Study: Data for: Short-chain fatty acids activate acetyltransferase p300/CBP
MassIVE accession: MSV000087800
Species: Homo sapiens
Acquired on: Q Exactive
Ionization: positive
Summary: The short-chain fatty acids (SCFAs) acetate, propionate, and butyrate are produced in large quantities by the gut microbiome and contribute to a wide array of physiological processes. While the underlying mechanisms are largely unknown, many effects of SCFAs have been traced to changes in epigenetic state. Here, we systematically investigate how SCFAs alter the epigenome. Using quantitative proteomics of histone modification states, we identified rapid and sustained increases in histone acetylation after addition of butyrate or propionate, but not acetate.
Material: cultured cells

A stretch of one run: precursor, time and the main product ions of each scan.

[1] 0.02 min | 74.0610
mz_values: [51.454, 55.055, 56.051, 57.035, 57.046, 57.058, 57.071, 58.030, 60.196, 72.082, 74.061]
intensity_values: [2, 9, 22, 4, 2, 2, 3, 3, 2, 26, 100]

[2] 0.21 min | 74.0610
mz_values: [53.579, 55.055, 56.051, 57.035, 57.058, 57.071, 58.030, 61.977, 68.247, 72.082, 74.061]
intensity_values: [1, 12, 17, 3, 3, 3, 2, 2, 2, 19, 100]

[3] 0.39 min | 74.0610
mz_values: [50.642, 50.785, 55.055, 56.051, 57.035, 57.058, 57.071, 58.030, 72.082, 74.061]
intensity_values: [1, 2, 9, 16, 2, 3, 3, 3, 18, 100]

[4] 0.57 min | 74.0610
mz_values: [55.055, 55.617, 56.051, 57.035, 57.058, 57.071, 58.030, 59.750, 72.082, 74.061]
intensity_values: [11, 2, 17, 5, 2, 3, 3, 2, 22, 100]

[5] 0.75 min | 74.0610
mz_values: [51.081, 51.107, 52.331, 55.055, 56.051, 57.035, 57.058, 57.071, 58.030, 60.749, 72.082, 74.061]
intensity_values: [2, 2, 2, 4, 19, 4, 4, 3, 4, 2, 26, 100]

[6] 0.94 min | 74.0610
mz_values: [52.379, 52.523, 55.055, 56.050, 57.034, 57.071, 67.148, 72.082, 74.061]
intensity_values: [2, 2, 12, 21, 5, 4, 2, 36, 100]

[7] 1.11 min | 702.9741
mz_values: [85.990, 109.029, 109.053, 192.989, 228.987, 246.997, 265.009, 283.018, 308.960, 344.975, 362.986, 442.937]
intensity_values: [3, 4, 3, 4, 4, 4, 40, 4, 4, 100, 57, 5]

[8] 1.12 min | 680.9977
mz_values: [62.980, 98.985, 99.045, 109.029, 127.040, 207.006, 225.016, 235.054, 243.026, 304.982, 322.994, 323.997, 331.938, 341.004, 501.990, 568.995]
intensity_values: [3, 22, 4, 44, 100, 80, 17, 3, 4, 21, 74, 3, 3, 14, 4, 4]

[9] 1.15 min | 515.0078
mz_values: [104.993, 105.997, 186.912, 186.996, 188.000, 268.916, 268.999, 270.003]
intensity_values: [72, 1, 2, 100, 4, 4, 19, 1]

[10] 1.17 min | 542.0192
mz_values: [76.068, 80.949, 96.922, 102.001, 211.796, 214.007, 215.011, 296.010, 405.024, 437.449]
intensity_values: [7, 21, 10, 6, 6, 98, 8, 100, 6, 6]

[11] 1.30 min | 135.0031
mz_values: [62.983, 64.471, 67.444, 71.340, 91.710, 101.341, 107.963, 135.003]
intensity_values: [13, 8, 9, 8, 8, 8, 9, 100]

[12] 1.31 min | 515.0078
mz_values: [104.993, 105.996, 186.996, 187.974, 187.999, 268.999, 269.976, 270.003]
intensity_values: [75, 2, 100, 2, 5, 19, 1, 2]

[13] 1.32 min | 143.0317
mz_values: [82.998, 98.060, 98.132, 101.009, 102.009, 103.007, 119.019, 120.020, 121.017, 124.025, 126.093, 137.030, 138.031]
intensity_values: [1, 1, 1, 23, 2, 2, 100, 15, 10, 5, 1, 19, 2]

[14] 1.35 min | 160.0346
mz_values: [60.082, 98.976, 101.009, 102.010, 116.986, 119.019, 120.020, 134.997, 137.030, 138.031, 142.035, 160.035]
intensity_values: [1, 6, 21, 2, 5, 100, 8, 2, 19, 2, 5, 78]

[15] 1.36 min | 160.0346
mz_values: [60.082, 82.999, 98.976, 101.009, 102.010, 103.007, 103.040, 116.986, 119.019, 120.020, 121.017, 137.030, 138.031, 139.028, 142.035, 143.019, 160.035]
intensity_values: [1, 1, 2, 23, 2, 1, 2, 1, 100, 10, 6, 20, 2, 1, 3, 1, 24]

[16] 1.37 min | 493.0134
mz_values: [74.056, 104.993, 186.996, 247.004, 248.006, 318.911, 345.810, 346.046, 353.787, 365.926, 374.027, 388.045, 392.029, 393.026, 406.056, 410.033, 434.033, 452.042]
intensity_values: [3, 100, 15, 53, 6, 4, 3, 7, 4, 4, 4, 17, 19, 4, 23, 4, 7, 7]

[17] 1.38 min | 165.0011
mz_values: [62.983, 78.953, 98.879, 101.009, 103.007, 118.080, 119.019, 120.003, 120.020, 120.081, 121.017, 124.025, 137.030, 139.027, 142.036, 143.037, 148.965, 160.046]
intensity_values: [4, 2, 2, 17, 9, 47, 55, 6, 7, 15, 39, 19, 10, 8, 100, 10, 3, 12]

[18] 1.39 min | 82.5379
mz_values: [50.925, 56.051, 58.999, 60.000, 60.022, 60.996, 62.025, 71.030, 72.029, 77.009, 79.007, 80.035, 81.034]
intensity_values: [1, 57, 26, 2, 13, 3, 16, 100, 10, 14, 2, 12, 2]

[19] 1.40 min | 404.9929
mz_values: [65.944, 92.043, 104.993, 123.001, 180.979, 255.948, 262.982, 292.010, 346.038, 361.395]
intensity_values: [4, 8, 100, 4, 18, 5, 7, 5, 6, 5]

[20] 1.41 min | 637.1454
mz_values: [179.049, 201.030, 233.060, 245.044, 268.061, 285.051, 290.081, 304.082, 308.092, 312.050, 313.048, 330.063, 331.064, 332.060, 348.072, 349.073, 350.070, 366.081]
intensity_values: [11, 7, 2, 6, 2, 2, 6, 2, 5, 17, 3, 88, 18, 7, 100, 22, 8, 5]

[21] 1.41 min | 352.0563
mz_values: [120.004, 174.014, 189.025, 205.987, 209.039, 223.013, 227.040, 249.016, 267.027, 277.025, 289.041, 295.021, 301.041, 307.034, 310.990, 334.032, 335.029, 336.031]
intensity_values: [14, 12, 13, 23, 12, 100, 8, 23, 8, 8, 10, 35, 40, 28, 9, 44, 59, 12]

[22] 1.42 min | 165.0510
mz_values: [78.953, 80.950, 101.009, 118.080, 119.019, 119.979, 120.021, 120.081, 121.017, 121.976, 124.025, 137.030, 142.035, 142.950, 143.037, 158.963, 160.045, 160.960]
intensity_values: [10, 5, 11, 100, 51, 10, 5, 23, 14, 10, 16, 7, 88, 8, 4, 8, 13, 5]

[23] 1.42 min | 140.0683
mz_values: [56.966, 68.998, 82.999, 98.976, 100.025, 101.009, 111.009, 116.986, 119.019, 124.025, 134.997, 137.030]
intensity_values: [6, 5, 2, 30, 2, 27, 2, 23, 100, 11, 11, 19]

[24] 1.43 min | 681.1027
mz_values: [86.093, 92.041, 96.066, 96.868, 126.927, 223.012, 287.063, 301.352, 352.051, 370.052, 374.038, 375.041, 392.034, 552.067, 554.071, 629.090, 663.078, 681.093]
intensity_values: [6, 8, 6, 5, 7, 11, 6, 8, 36, 7, 100, 9, 8, 8, 9, 7, 8, 38]

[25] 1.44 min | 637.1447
mz_values: [162.022, 179.049, 201.031, 215.049, 233.059, 245.042, 268.059, 273.039, 290.081, 312.049, 313.050, 330.064, 331.062, 332.058, 348.072, 349.074, 350.070, 366.081]
intensity_values: [5, 11, 7, 5, 4, 4, 4, 4, 10, 17, 6, 86, 25, 15, 100, 27, 25, 6]

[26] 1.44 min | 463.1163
mz_values: [92.042, 235.007, 253.017, 284.038, 289.017, 301.019, 302.049, 312.050, 320.059, 328.027, 329.012, 330.061, 346.039, 346.083, 347.043, 348.035, 348.075, 364.049]
intensity_values: [2, 8, 2, 2, 5, 2, 5, 6, 7, 8, 2, 4, 100, 2, 12, 2, 2, 25]

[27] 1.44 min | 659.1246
mz_values: [223.014, 301.041, 312.063, 330.074, 334.034, 335.031, 336.033, 352.045, 353.045, 354.040, 370.054, 371.055, 372.052, 498.080, 530.071, 531.065, 532.064, 533.065]
intensity_values: [17, 3, 2, 27, 8, 11, 2, 100, 30, 22, 69, 18, 16, 3, 7, 8, 3, 3]

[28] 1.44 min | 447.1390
mz_values: [227.034, 245.044, 266.062, 268.060, 273.038, 286.071, 291.049, 296.074, 312.050, 313.053, 314.048, 330.061, 331.063, 332.059, 348.072, 349.074, 350.070, 366.084]
intensity_values: [6, 12, 4, 7, 8, 4, 4, 3, 24, 8, 6, 87, 28, 22, 100, 35, 30, 7]

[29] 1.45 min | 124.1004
mz_values: [59.069, 75.076, 76.089, 77.092, 80.050, 82.999, 100.025, 101.009, 102.010, 103.007, 119.019, 120.020, 121.017, 124.101]
intensity_values: [8, 1, 1, 65, 2, 2, 1, 24, 2, 3, 100, 9, 10, 1]

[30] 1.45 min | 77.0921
mz_values: [57.053, 58.066, 58.996, 59.069, 60.058, 61.065, 75.077, 77.092]
intensity_values: [3, 1, 10, 100, 4, 23, 1, 61]
